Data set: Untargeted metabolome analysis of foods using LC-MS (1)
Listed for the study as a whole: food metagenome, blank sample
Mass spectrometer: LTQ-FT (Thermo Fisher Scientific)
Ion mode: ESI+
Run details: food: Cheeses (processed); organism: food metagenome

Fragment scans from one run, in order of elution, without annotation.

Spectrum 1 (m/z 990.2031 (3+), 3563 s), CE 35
Masse 941.1638, Int. 22 | Masse 951.2341, Int. 100 | Masse 1088.2854, Int. 17 | Masse 1094.7102, Int. 14 | Masse 1251.2888, Int. 31 | Masse 1264.7496, Int. 31 | Masse 1369.7410, Int. 65 | Masse 1508.3969, Int. 16 | Masse 1817.4226, Int. 16 | Masse 1880.9788, Int. 31

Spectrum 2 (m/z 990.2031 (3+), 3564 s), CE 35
Masse 909.5494, Int. 16 | Masse 941.2770, Int. 17 | Masse 951.4698, Int. 100 | Masse 1088.3708, Int. 18 | Masse 1251.2073, Int. 16 | Masse 1264.9983, Int. 19 | Masse 1370.3026, Int. 34 | Masse 1928.2474, Int. 18 | Masse 1942.4875, Int. 20 | Masse 1999.7985, Int. 66

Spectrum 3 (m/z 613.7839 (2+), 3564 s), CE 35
Masse 322.1161, Int. 31 | Masse 421.0812, Int. 54 | Masse 492.2253, Int. 77 | Masse 735.4339, Int. 80 | Masse 736.4260, Int. 29 | Masse 806.4372, Int. 91 | Masse 807.4402, Int. 31 | Masse 905.4211, Int. 30 | Masse 1061.2815, Int. 100 | Masse 1062.2847, Int. 38

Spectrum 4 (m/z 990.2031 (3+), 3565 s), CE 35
Masse 1871.6272, Int. 24 | Masse 1961.1627, Int. 14 | Masse 1962.5081, Int. 30 | Masse 1972.7434, Int. 76 | Masse 1980.3694, Int. 14 | Masse 1984.2540, Int. 100 | Masse 1985.5896, Int. 24 | Masse 1987.0409, Int. 16 | Masse 1991.0858, Int. 61 | Masse 1999.5726, Int. 59

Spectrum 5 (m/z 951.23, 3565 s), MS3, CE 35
Masse 489.1041, Int. 42 | Masse 654.4614, Int. 76 | Masse 683.7400, Int. 39 | Masse 715.5438, Int. 100 | Masse 837.4547, Int. 35 | Masse 882.6237, Int. 53 | Masse 900.5541, Int. 61 | Masse 907.2940, Int. 85 | Masse 913.7052, Int. 92 | Masse 939.1826, Int. 81

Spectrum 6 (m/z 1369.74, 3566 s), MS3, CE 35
Masse 715.3920, Int. 75 | Masse 911.4834, Int. 100

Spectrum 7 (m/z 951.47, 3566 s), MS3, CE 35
Masse 279.0805, Int. 12 | Masse 432.6870, Int. 13 | Masse 672.3338, Int. 16 | Masse 780.8934, Int. 11 | Masse 801.3338, Int. 24 | Masse 843.9186, Int. 40 | Masse 882.5533, Int. 26 | Masse 883.2886, Int. 15 | Masse 913.4068, Int. 100 | Masse 914.1046, Int. 48

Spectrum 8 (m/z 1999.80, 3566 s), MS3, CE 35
Masse 1800.3103, Int. 17 | Masse 1938.7935, Int. 16 | Masse 1939.4307, Int. 25 | Masse 1944.2593, Int. 22 | Masse 1947.0374, Int. 100 | Masse 1975.9827, Int. 58 | Masse 1992.5513, Int. 32 | Masse 1993.1992, Int. 31 | Masse 1996.1870, Int. 72 | Masse 1997.7415, Int. 45

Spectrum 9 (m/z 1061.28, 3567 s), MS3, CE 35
Masse 570.4895, Int. 25 | Masse 736.1450, Int. 100 | Masse 758.2957, Int. 72

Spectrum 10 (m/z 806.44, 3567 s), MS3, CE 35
Masse 326.1781, Int. 12 | Masse 374.2993, Int. 8 | Masse 473.3295, Int. 10 | Masse 491.3686, Int. 68 | Masse 542.3527, Int. 9 | Masse 613.2242, Int. 26 | Masse 638.3375, Int. 34 | Masse 641.3112, Int. 100 | Masse 735.4650, Int. 8 | Masse 788.4740, Int. 18

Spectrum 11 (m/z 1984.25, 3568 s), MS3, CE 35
Masse 1794.2727, Int. 54 | Masse 1822.4646, Int. 15 | Masse 1856.8787, Int. 16 | Masse 1881.6086, Int. 62 | Masse 1918.7556, Int. 24 | Masse 1921.9373, Int. 100 | Masse 1926.8948, Int. 17 | Masse 1931.8616, Int. 19 | Masse 1961.3281, Int. 11 | Masse 1982.0481, Int. 22

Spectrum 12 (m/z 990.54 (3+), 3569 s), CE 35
Masse 731.1443, Int. 13 | Masse 951.1403, Int. 100 | Masse 1088.2897, Int. 16 | Masse 1251.2178, Int. 19 | Masse 1264.6377, Int. 23 | Masse 1369.4713, Int. 28 | Masse 1508.5380, Int. 21 | Masse 1952.2582, Int. 49 | Masse 1961.7345, Int. 21 | Masse 1996.2709, Int. 42

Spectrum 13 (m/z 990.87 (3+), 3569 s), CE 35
Masse 941.2332, Int. 21 | Masse 951.2478, Int. 100 | Masse 1088.4056, Int. 22 | Masse 1151.6570, Int. 17 | Masse 1251.3640, Int. 18 | Masse 1264.8247, Int. 33 | Masse 1369.5677, Int. 38 | Masse 1370.2455, Int. 26 | Masse 1508.5153, Int. 20 | Masse 1969.4587, Int. 90

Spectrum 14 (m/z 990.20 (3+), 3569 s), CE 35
Masse 787.2163, Int. 9 | Masse 975.9482, Int. 8 | Masse 1905.6848, Int. 100 | Masse 1948.5085, Int. 18 | Masse 1956.2776, Int. 12 | Masse 1960.2147, Int. 11 | Masse 1966.6100, Int. 7 | Masse 1977.8386, Int. 59 | Masse 1988.4086, Int. 18 | Masse 1998.2145, Int. 12

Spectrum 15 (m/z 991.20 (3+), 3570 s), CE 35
Masse 951.3975, Int. 100 | Masse 1088.3872, Int. 17 | Masse 1251.3009, Int. 17 | Masse 1264.5419, Int. 13 | Masse 1265.2101, Int. 24 | Masse 1370.1219, Int. 55 | Masse 1959.3951, Int. 20 | Masse 1988.4911, Int. 41 | Masse 1991.5564, Int. 14 | Masse 1994.4583, Int. 32

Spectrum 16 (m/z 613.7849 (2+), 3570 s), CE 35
Masse 322.0161, Int. 25 | Masse 421.0958, Int. 50 | Masse 492.0963, Int. 100 | Masse 531.3033, Int. 25 | Masse 735.4270, Int. 95 | Masse 736.4058, Int. 33 | Masse 806.4460, Int. 89 | Masse 807.4072, Int. 27 | Masse 1061.2488, Int. 87 | Masse 1062.3364, Int. 40

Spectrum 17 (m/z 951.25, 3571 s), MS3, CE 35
Masse 324.1457, Int. 23 | Masse 624.3253, Int. 19 | Masse 668.5686, Int. 43 | Masse 672.4644, Int. 33 | Masse 737.0557, Int. 43 | Masse 864.7619, Int. 30 | Masse 882.6137, Int. 100 | Masse 895.8286, Int. 20 | Masse 913.2209, Int. 54 | Masse 938.9898, Int. 34

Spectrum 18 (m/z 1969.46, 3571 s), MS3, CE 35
Masse 1783.0432, Int. 2 | Masse 1824.5193, Int. 2 | Masse 1894.4436, Int. 4 | Masse 1898.6475, Int. 5 | Masse 1906.0774, Int. 18 | Masse 1947.6082, Int. 4 | Masse 1953.6096, Int. 100 | Masse 1954.8027, Int. 5 | Masse 1959.5588, Int. 26

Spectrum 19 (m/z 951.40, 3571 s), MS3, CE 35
Masse 393.8250, Int. 30 | Masse 461.3882, Int. 37 | Masse 489.2343, Int. 22 | Masse 672.5063, Int. 32 | Masse 801.1432, Int. 34 | Masse 882.5817, Int. 26 | Masse 901.0225, Int. 31 | Masse 910.0852, Int. 20 | Masse 913.5892, Int. 100 | Masse 938.9576, Int. 91

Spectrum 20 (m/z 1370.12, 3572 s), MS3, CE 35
Masse 687.5492, Int. 100

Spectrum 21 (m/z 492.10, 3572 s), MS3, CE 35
Masse 322.1405, Int. 3 | Masse 326.1968, Int. 6 | Masse 403.0905, Int. 4 | Masse 421.0701, Int. 100 | Masse 473.8963, Int. 2

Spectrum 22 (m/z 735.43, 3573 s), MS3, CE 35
Masse 227.2061, Int. 9 | Masse 326.1956, Int. 19 | Masse 425.2571, Int. 11 | Masse 453.1727, Int. 10 | Masse 471.3231, Int. 7 | Masse 491.3253, Int. 100 | Masse 552.4429, Int. 4 | Masse 570.3101, Int. 92 | Masse 638.1893, Int. 6 | Masse 717.5530, Int. 5

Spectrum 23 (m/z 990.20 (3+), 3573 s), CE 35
Masse 1943.6129, Int. 8 | Masse 1946.2727, Int. 9 | Masse 1953.9285, Int. 50 | Masse 1970.1910, Int. 7 | Masse 1973.4006, Int. 42 | Masse 1983.3353, Int. 100 | Masse 1988.3866, Int. 22 | Masse 1989.6581, Int. 69 | Masse 1993.3646, Int. 19 | Masse 1995.1248, Int. 49

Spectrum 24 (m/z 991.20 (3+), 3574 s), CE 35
Masse 941.3729, Int. 15 | Masse 951.4810, Int. 100 | Masse 1088.3506, Int. 21 | Masse 1251.2134, Int. 16 | Masse 1265.1577, Int. 27 | Masse 1369.9281, Int. 53 | Masse 1370.7275, Int. 16 | Masse 1897.9659, Int. 13 | Masse 1989.6898, Int. 15 | Masse 1997.1935, Int. 56

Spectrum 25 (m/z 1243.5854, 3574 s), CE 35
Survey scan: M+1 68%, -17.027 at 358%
Masse 679.4927, Int. 23 | Masse 954.7605, Int. 72 | Masse 1025.1718, Int. 31 | Masse 1041.5288, Int. 24 | Masse 1069.5312, Int. 76 | Masse 1099.4022, Int. 24 | Masse 1101.6766, Int. 44 | Masse 1155.4597, Int. 100 | Masse 1221.6575, Int. 37 | Masse 1225.6793, Int. 43

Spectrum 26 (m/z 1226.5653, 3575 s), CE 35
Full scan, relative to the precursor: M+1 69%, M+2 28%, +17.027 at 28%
Masse 556.2688, Int. 37 | Masse 736.3942, Int. 32 | Masse 867.5447, Int. 75 | Masse 1036.0278, Int. 74 | Masse 1053.7565, Int. 32 | Masse 1059.3455, Int. 58 | Masse 1062.4578, Int. 28 | Masse 1137.2991, Int. 29 | Masse 1170.6106, Int. 29 | Masse 1209.7830, Int. 100

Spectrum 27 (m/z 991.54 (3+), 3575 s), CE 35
Masse 941.4542, Int. 10 | Masse 951.6802, Int. 100 | Masse 1088.3414, Int. 11 | Masse 1089.5363, Int. 11 | Masse 1252.4086, Int. 10 | Masse 1265.1587, Int. 17 | Masse 1370.0228, Int. 21 | Masse 1370.7206, Int. 28 | Masse 1508.5391, Int. 12 | Masse 1989.6715, Int. 10

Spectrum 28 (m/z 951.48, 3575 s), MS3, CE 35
Masse 518.1954, Int. 26 | Masse 672.5823, Int. 26 | Masse 737.1475, Int. 78 | Masse 744.6269, Int. 36 | Masse 862.4266, Int. 83 | Masse 900.5938, Int. 52 | Masse 909.7967, Int. 37 | Masse 913.8776, Int. 100 | Masse 925.0427, Int. 28 | Masse 929.7704, Int. 41

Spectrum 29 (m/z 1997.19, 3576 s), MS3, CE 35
Masse 1750.2971, Int. 10 | Masse 1860.1304, Int. 19 | Masse 1871.1511, Int. 9 | Masse 1894.0833, Int. 8 | Masse 1951.9717, Int. 10 | Masse 1963.0281, Int. 17 | Masse 1974.8721, Int. 33 | Masse 1976.3152, Int. 18 | Masse 1982.1580, Int. 34 | Masse 1992.5500, Int. 100

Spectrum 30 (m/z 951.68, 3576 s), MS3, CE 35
Masse 403.1647, Int. 34 | Masse 427.3992, Int. 8 | Masse 672.8797, Int. 50 | Masse 683.3220, Int. 13 | Masse 737.1379, Int. 45 | Masse 849.8030, Int. 43 | Masse 862.4222, Int. 31 | Masse 883.0140, Int. 100 | Masse 914.3503, Int. 15 | Masse 939.2896, Int. 80
